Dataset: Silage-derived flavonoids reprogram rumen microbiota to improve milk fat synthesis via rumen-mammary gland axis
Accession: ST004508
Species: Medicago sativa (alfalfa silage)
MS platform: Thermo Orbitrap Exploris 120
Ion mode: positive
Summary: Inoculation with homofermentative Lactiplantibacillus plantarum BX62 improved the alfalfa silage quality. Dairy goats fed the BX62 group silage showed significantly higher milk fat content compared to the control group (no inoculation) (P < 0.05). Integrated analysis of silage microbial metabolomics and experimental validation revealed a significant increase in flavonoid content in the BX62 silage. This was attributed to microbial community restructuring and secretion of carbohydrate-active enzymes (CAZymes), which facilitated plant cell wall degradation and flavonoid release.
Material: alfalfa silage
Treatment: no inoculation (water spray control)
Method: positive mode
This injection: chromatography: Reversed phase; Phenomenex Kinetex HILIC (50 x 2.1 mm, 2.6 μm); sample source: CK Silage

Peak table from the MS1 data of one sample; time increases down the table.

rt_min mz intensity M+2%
0.52 484.230 3.8e6 -
0.52 102.034 3.3e6 -
0.52 74.033 2.8e6 -
0.52 142.035 2.7e6 -
0.52 173.066 2.3e6 -
0.52 83.517 2.2e6 -
0.52 485.180 1.8e6 -
0.52 185.060 1.6e6 -
0.52 168.067 1.5e6 -
0.52 289.023 1.5e6 -
0.52 245.060 1.4e6 -
0.52 350.183 1.3e6 -
0.52 203.113 1.3e6 -
0.52 107.031 1.2e6 -
0.52 79.018 9.2e6 -
0.52 98.975 8.1e6 -
0.52 189.043 6.1e6 -
0.52 518.214 3.7e6 -
0.52 159.033 2.9e6 -
0.52 211.039 2.1e6 -
0.52 115.520 2.1e6 -
0.52 519.165 2.1e6 -
0.52 175.144 1.9e6 -
0.52 90.028 1.6e6 -
0.52 188.023 1.5e6 -
0.52 194.117 1.4e6 -
0.52 77.020 1.4e6 -
0.52 167.052 1.4e6 -
0.53 534.191 8.1e6 -
0.53 369.112 7.6e6 -
0.53 244.165 3.7e6 -
0.53 94.533 2.5e6 -
0.53 70.514 2.2e6 -
0.53 91.027 1.5e6 -
0.53 146.539 1.4e6 -
0.53 72.009 1.3e6 -
0.53 279.134 9.6e6 -
0.53 138.055 4.1e6 -
0.53 457.172 1.5e6 -
0.54 487.139 5.7e6 -
